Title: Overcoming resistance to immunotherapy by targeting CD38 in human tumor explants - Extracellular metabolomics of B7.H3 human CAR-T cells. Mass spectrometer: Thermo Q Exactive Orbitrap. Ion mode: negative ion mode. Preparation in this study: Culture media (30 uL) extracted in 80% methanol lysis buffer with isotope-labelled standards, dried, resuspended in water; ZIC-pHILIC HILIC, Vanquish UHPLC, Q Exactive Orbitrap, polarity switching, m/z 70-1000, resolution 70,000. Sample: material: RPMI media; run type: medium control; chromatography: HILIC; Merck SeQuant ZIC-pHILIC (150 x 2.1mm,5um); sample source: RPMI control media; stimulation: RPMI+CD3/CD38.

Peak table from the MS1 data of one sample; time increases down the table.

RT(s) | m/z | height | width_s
415 | 146.082 | 9.4e5 | 17
417 | 236.004 | 6.0e5 | 39
417 | 240.902 | 3.4e5 | 14
417 | 243.899 | 2.9e5 | 15
418 | 209.949 | 2.4e6 | 15
418 | 131.090 | 1.1e6 | 51
421 | 155.001 | 1.4e6 | 25
422 | 257.986 | 2.6e6 | 23
422 | 339.927 | 3.7e5 | 22
422 | 357.937 | 3.0e5 | 22
424 | 122.085 | 1.3e6 | 5
424 | 123.902 | 2.9e5 | 35
425 | 201.025 | 2.4e6 | 23
425 | 275.995 | 4.2e5 | 19
426 | 141.017 | 1.2e6 | 17
427 | 364.037 | 7.5e5 | 5
427 | 341.120 | 6.4e5 | 12
427 | 203.023 | 4.1e5 | 21
427 | 342.043 | 3.3e5 | 6
429 | 302.051 | 2.5e6 | 5
429 | 142.998 | 1.9e6 | 16
429 | 430.084 | 1.5e6 | 5
429 | 408.090 | 1.4e6 | 6
429 | 210.038 | 1.3e6 | 8
429 | 324.033 | 1.3e6 | 6
429 | 295.033 | 1.2e6 | 8
429 | 116.067 | 9.6e5 | 9
429 | 439.089 | 9.4e5 | 20
429 | 270.046 | 7.7e5 | 8
429 | 188.092 | 7.4e5 | 9
429 | 227.960 | 6.9e5 | 5
429 | 302.000 | 5.5e5 | 10
429 | 283.085 | 5.5e5 | 3
429 | 73.029 | 5.5e5 | 10
429 | 201.113 | 5.3e5 | 7
429 | 230.067 | 4.8e5 | 11
429 | 307.067 | 4.6e5 | 18
429 | 339.068 | 4.0e5 | 7
431 | 246.061 | 1.5e6 | 8
431 | 151.051 | 1.0e6 | 8
431 | 363.057 | 9.7e5 | 6
431 | 153.067 | 9.4e5 | 10
431 | 230.103 | 6.8e5 | 7
431 | 103.040 | 6.2e5 | 10
431 | 196.061 | 6.2e5 | 9
431 | 216.051 | 6.1e5 | 7
431 | 321.091 | 5.4e5 | 6
431 | 177.040 | 5.3e5 | 9
431 | 317.068 | 4.3e5 | 5
431 | 82.030 | 3.9e5 | 7
431 | 251.003 | 3.8e5 | 7
431 | 91.740 | 3.7e5 | 7
431 | 199.097 | 3.1e5 | 10
432 | 231.051 | 2.8e6 | 13
432 | 291.035 | 2.3e6 | 10
432 | 365.036 | 2.3e6 | 8
432 | 176.002 | 2.1e6 | 7
432 | 144.030 | 2.0e6 | 7
432 | 146.046 | 1.9e6 | 8
432 | 226.083 | 1.3e6 | 7
432 | 193.035 | 1.3e6 | 8
432 | 127.004 | 1.1e6 | 16
432 | 126.019 | 1.0e6 | 7
432 | 165.067 | 9.2e5 | 13
432 | 150.067 | 9.1e5 | 7
432 | 83.014 | 8.8e5 | 8
432 | 99.008 | 8.7e5 | 8
432 | 131.010 | 8.5e5 | 8
432 | 319.047 | 8.2e5 | 5
432 | 293.051 | 7.9e5 | 10
432 | 227.067 | 7.6e5 | 8
432 | 247.045 | 7.1e5 | 9
432 | 369.007 | 6.5e5 | 7
432 | 163.061 | 6.4e5 | 8
432 | 183.077 | 6.2e5 | 8
432 | 171.077 | 5.8e5 | 10
432 | 156.030 | 5.7e5 | 8
432 | 292.082 | 5.3e5 | 6
432 | 293.114 | 5.2e5 | 7
432 | 275.058 | 5.0e5 | 8
432 | 218.067 | 4.7e5 | 8
432 | 389.072 | 4.6e5 | 7
432 | 152.035 | 4.3e5 | 9
432 | 258.061 | 4.1e5 | 7
432 | 210.025 | 4.1e5 | 11
432 | 228.986 | 3.7e5 | 10
433 | 203.036 | 1.6e6 | 5
433 | 335.062 | 1.6e6 | 14
433 | 116.067 | 1.6e6 | 10
433 | 139.999 | 1.5e6 | 7
433 | 259.129 | 1.4e6 | 11
433 | 265.056 | 1.3e6 | 7
433 | 274.056 | 1.1e6 | 22
433 | 215.067 | 1.1e6 | 9
433 | 329.051 | 9.6e5 | 8
433 | 283.118 | 9.6e5 | 16
433 | 331.067 | 9.6e5 | 11
433 | 155.046 | 9.0e5 | 15
433 | 248.077 | 8.4e5 | 10
433 | 285.025 | 7.8e5 | 9
433 | 152.083 | 7.8e5 | 7
433 | 137.035 | 7.7e5 | 5
433 | 135.056 | 7.1e5 | 10
433 | 273.042 | 6.7e5 | 3
433 | 198.040 | 6.2e5 | 10
433 | 250.072 | 5.9e5 | 6
433 | 214.035 | 4.8e5 | 8
433 | 121.082 | 4.7e5 | 14
433 | 126.987 | 4.6e5 | 5
433 | 118.051 | 4.5e5 | 6
433 | 301.056 | 4.0e5 | 6
433 | 207.051 | 3.7e5 | 7
433 | 157.014 | 3.6e5 | 7
434 | 201.040 | 2.6e6 | 9
434 | 168.077 | 1.9e6 | 11
434 | 180.033 | 1.7e6 | 8
434 | 277.056 | 1.7e6 | 13
434 | 191.031 | 1.1e6 | 11
434 | 158.014 | 9.8e5 | 6
434 | 203.019 | 6.9e5 | 8
434 | 231.031 | 6.8e5 | 5
434 | 289.056 | 6.7e5 | 13
434 | 169.014 | 5.7e5 | 11
434 | 174.016 | 5.5e5 | 8
434 | 377.072 | 5.4e5 | 8
434 | 211.024 | 5.3e5 | 8
434 | 286.056 | 5.2e5 | 9
434 | 144.066 | 5.0e5 | 11
434 | 213.040 | 4.8e5 | 10
434 | 111.020 | 4.0e5 | 7
434 | 197.056 | 4.0e5 | 7
435 | 199.024 | 2.4e6 | 8
435 | 383.046 | 1.7e6 | 6
435 | 330.063 | 6.6e5 | 9
435 | 165.991 | 6.6e5 | 13
435 | 142.014 | 5.4e5 | 6
435 | 158.046 | 5.4e5 | 8
435 | 154.014 | 4.1e5 | 10
435 | 137.024 | 3.6e5 | 8
435 | 227.019 | 3.6e5 | 10
435 | 273.024 | 3.4e5 | 9
436 | 117.069 | 9.8e5 | 10
436 | 178.072 | 7.8e5 | 10
436 | 200.020 | 7.7e5 | 9
436 | 339.104 | 7.3e5 | 8
436 | 186.077 | 5.6e5 | 11
436 | 229.082 | 5.3e5 | 11
436 | 205.035 | 5.0e5 | 14
437 | 159.066 | 1.7e6 | 10
437 | 114.051 | 5.4e5 | 3
437 | 239.019 | 4.3e5 | 28
437 | 197.045 | 3.3e5 | 9
437 | 146.082 | 2.9e5 | 9
439 | 254.015 | 2.5e6 | 11
439 | 304.067 | 1.0e6 | 13
439 | 245.030 | 9.1e5 | 18
439 | 173.056 | 6.7e5 | 11
439 | 114.051 | 6.2e5 | 6
439 | 88.040 | 5.4e5 | 17
439 | 137.104 | 4.0e5 | 33
439 | 157.123 | 3.9e5 | 78
439 | 115.076 | 3.7e5 | 13
440 | 214.021 | 1.6e6 | 7
440 | 187.097 | 1.1e6 | 11
440 | 236.004 | 7.2e5 | 10
440 | 152.023 | 5.5e5 | 8
440 | 116.035 | 4.6e5 | 29
440 | 108.020 | 3.2e5 | 8
441 | 161.009 | 2.0e6 | 9
441 | 170.997 | 1.4e6 | 9
441 | 319.067 | 9.7e5 | 13
441 | 263.040 | 9.3e5 | 17
441 | 99.009 | 9.1e5 | 9
441 | 114.051 | 9.1e5 | 5
441 | 229.035 | 9.0e5 | 10
441 | 115.053 | 4.4e5 | 7
441 | 280.068 | 2.9e5 | 6
442 | 244.046 | 6.0e5 | 10
442 | 203.056 | 5.7e5 | 16
442 | 156.078 | 5.4e5 | 13
442 | 361.077 | 4.9e5 | 18
442 | 212.004 | 3.1e5 | 8
442 | 74.025 | 3.1e5 | 62
443 | 273.072 | 1.2e6 | 26
443 | 98.025 | 7.6e5 | 78
443 | 391.088 | 3.8e5 | 28
443 | 284.041 | 3.7e5 | 11
443 | 177.999 | 3.7e5 | 6
443 | 241.035 | 3.4e5 | 24
443 | 278.938 | 3.1e5 | 6
444 | 318.063 | 4.0e5 | 10
444 | 215.837 | 3.8e5 | 11
445 | 228.051 | 1.6e6 | 16
445 | 391.032 | 9.6e5 | 7
445 | 100.040 | 6.6e5 | 37
445 | 318.932 | 3.2e5 | 8
445 | 239.140 | 3.1e5 | 53
447 | 293.997 | 1.5e6 | 13
447 | 182.046 | 3.8e5 | 20
447 | 251.003 | 3.7e5 | 14
